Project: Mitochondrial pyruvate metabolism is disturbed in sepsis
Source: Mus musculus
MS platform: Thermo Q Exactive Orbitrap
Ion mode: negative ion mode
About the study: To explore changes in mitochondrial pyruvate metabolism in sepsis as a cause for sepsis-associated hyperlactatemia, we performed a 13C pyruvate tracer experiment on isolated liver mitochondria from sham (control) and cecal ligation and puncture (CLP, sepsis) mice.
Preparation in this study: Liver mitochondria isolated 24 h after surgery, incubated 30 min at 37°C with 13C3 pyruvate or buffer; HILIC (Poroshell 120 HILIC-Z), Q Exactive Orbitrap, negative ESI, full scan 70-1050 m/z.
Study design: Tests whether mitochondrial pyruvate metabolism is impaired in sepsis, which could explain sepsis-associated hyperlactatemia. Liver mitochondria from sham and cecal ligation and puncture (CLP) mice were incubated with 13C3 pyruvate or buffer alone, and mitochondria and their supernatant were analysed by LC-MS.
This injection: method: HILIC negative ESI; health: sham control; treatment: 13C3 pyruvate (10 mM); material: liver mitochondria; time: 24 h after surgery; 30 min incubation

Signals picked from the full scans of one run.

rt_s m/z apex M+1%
1779 352.247 1.7e6 19
1779 99.009 7.6e5 -
1779 421.378 4.7e5 -
1780 325.182 1.6e7 -
1780 272.222 2.9e6 15
1780 531.272 1.4e6 32
1780 168.176 6.6e5 -
1781 362.252 2.2e6 -
1781 568.268 1.6e6 28
1781 340.247 1.5e6 24
1781 617.357 1.2e6 39
1781 578.346 4.8e5 -
1782 432.220 4.2e6 27
1782 324.252 1.0e6 -
1782 503.264 6.1e5 -
1783 205.159 4.9e6 15
1783 455.264 7.1e5 -
1783 262.180 7.0e5 -
1783 479.264 6.6e5 -
1783 439.316 1.0e6 29
1783 661.383 7.7e5 33
1783 165.041 7.0e5 -
1783 363.256 5.1e5 -
1783 269.186 4.8e5 -
1784 379.295 8.9e5 -
1785 295.226 9.8e6 18
1785 414.285 8.2e5 -
1785 99.009 7.2e5 -
1786 360.227 6.2e5 -
1786 818.503 5.5e5 -
1787 139.076 1.9e6 -
1787 389.256 1.8e6 -
1787 192.139 5.5e5 -
1787 391.253 6.0e5 -
1787 435.358 5.3e5 -
1788 413.300 1.2e7 22
1788 399.285 9.9e5 -
1788 453.332 1.7e6 33
1788 99.009 7.6e5 -
1790 249.185 5.9e6 17
1790 330.227 1.2e6 -
1790 622.307 5.3e5 -
1791 320.198 8.4e5 -
1792 429.332 5.0e5 -
1793 621.304 1.6e6 -
1793 578.490 7.4e5 -
1793 347.268 4.8e5 -
1794 441.296 7.4e5 -
1794 227.212 5.6e5 -
1795 433.306 1.8e6 27
1795 461.151 4.6e6 -
1795 817.499 1.0e6 -
1795 463.147 6.2e5 -
1795 407.290 6.0e5 -
1795 297.225 5.0e5 -
1796 437.106 1.1e6 -
1796 533.288 6.3e5 -
1796 439.103 5.6e5 -
1796 415.259 4.8e5 -
1796 485.359 1.3e6 26
1797 297.253 6.4e5 -
1798 296.221 2.7e6 -
1798 337.203 1.1e7 16
1798 99.009 7.9e5 -
1799 299.257 1.7e6 -
1799 571.289 5.7e6 28
1799 467.348 1.5e6 -
1799 462.151 8.0e5 -
1799 550.458 7.1e5 42
1800 397.306 1.6e6 -
1800 407.326 9.6e5 26
1800 301.058 5.1e5 -
1802 271.227 1.5e7 17
1802 342.263 1.3e6 23
1802 483.343 9.9e5 -
1803 557.289 7.4e5 -
1803 496.267 1.2e6 28
1803 531.317 6.1e5 -
1803 356.234 5.3e5 -
1804 505.301 1.2e6 31
1804 434.236 1.1e6 -
1804 284.222 9.6e6 -
1804 380.279 5.7e6 23
1804 401.129 2.4e6 -
1804 385.342 5.1e5 -
1804 424.305 5.1e5 -
1805 483.272 9.3e5 27
1805 542.453 6.3e5 -
1806 346.244 1.2e6 -
1806 377.271 1.2e6 20
1807 341.193 5.0e5 -
1807 509.288 9.7e6 25
1807 376.268 1.8e6 -
1807 285.225 1.6e6 -
1808 381.230 8.3e6 19
1808 345.241 5.2e6 -
1808 299.232 3.4e6 18
1808 369.274 2.8e6 21
1808 368.279 9.5e5 -
1809 339.198 1.1e7 19
1809 321.242 2.3e6 23
1809 653.301 5.8e5 -
1809 351.252 1.6e6 25
1809 429.296 1.2e6 26
1809 99.009 7.9e5 -
1809 770.504 7.0e5 -
1809 793.500 4.8e5 -
1811 597.304 2.9e6 -
1811 769.500 1.3e6 -
1811 567.287 7.6e5 -
1811 405.310 5.6e5 -
1812 142.124 4.5e6 9
1812 376.260 2.2e6 21
1812 197.154 2.2e6 -
1812 386.289 1.2e6 -
1812 405.286 1.1e6 24
1812 365.279 1.1e6 -
1812 340.283 4.8e5 -
1813 354.263 1.5e7 22
1813 213.074 4.7e5 -
1813 425.256 4.5e6 22
1813 598.308 9.0e5 -
1813 402.312 7.6e5 -
1814 393.293 5.1e5 35
1814 393.310 1.8e6 28
1815 99.009 7.5e5 -
1815 319.226 1.4e6 24
1815 275.200 8.8e5 -
1816 430.364 2.2e6 -
1816 431.311 1.2e6 -
1817 478.328 6.2e5 -
1817 418.306 5.2e5 -
1817 393.292 4.8e5 -
1818 469.283 2.5e6 25
1818 345.192 5.2e5 -
1818 297.242 1.4e7 19
1818 114.092 1.7e6 -
1818 559.304 5.8e5 -
1818 487.353 5.3e5 -
1819 370.342 6.8e5 -
1820 196.170 1.8e6 12
1820 513.310 1.2e6 27
1820 304.227 7.5e5 -
1821 627.499 5.1e5 -
1822 99.009 7.0e5 -
1822 431.367 5.4e5 -
1823 361.185 6.3e5 -
1823 557.336 4.9e5 -
1823 346.248 1.8e6 22
1823 239.201 1.8e6 18
1823 397.306 1.2e6 23
1823 409.234 7.4e5 -
1823 393.293 5.7e5 -
1823 381.274 4.9e5 -
1824 428.348 4.0e6 26
1824 368.326 2.4e6 23
1824 406.270 1.3e6 -
1824 441.368 5.1e5 -
1825 413.337 1.2e6 -
1825 321.209 1.1e6 -
1825 272.222 7.1e5 -
1825 415.316 1.3e7 24
1825 416.300 1.6e6 25
1825 496.411 1.6e6 30
1825 486.390 7.6e5 -
1825 404.304 6.9e5 -
1825 353.315 5.7e5 -
1825 393.292 4.7e5 -
1826 403.272 1.5e6 -
1826 401.301 1.3e6 -
1826 227.212 6.4e6 -
1826 427.317 5.1e6 26
1826 139.076 9.9e5 -
1826 159.122 9.3e5 -
1826 286.237 6.2e5 -
1827 254.370 4.7e6 -
1827 393.293 6.1e5 -
1828 228.215 8.1e5 -
1828 99.008 6.5e5 -
1829 644.321 5.2e5 -
1829 240.232 1.0e6 -
1830 413.373 5.5e6 24
1830 283.238 4.4e6 18
1830 417.322 5.5e5 -
1830 643.318 1.4e6 -
1831 248.201 8.7e5 -
1832 158.118 1.0e7 -
1832 332.269 8.2e5 -
1832 99.009 8.0e5 -
1832 393.268 6.4e5 -
1832 586.645 5.3e5 -
1833 253.364 1.2e7 3
1833 252.358 1.7e6 -
1833 501.353 8.2e5 -
1833 340.283 5.0e5 -
1833 314.391 4.8e5 -
1834 393.283 9.8e5 -
1835 99.009 7.4e5 -
1835 620.322 5.3e5 -
1835 527.462 4.7e5 -
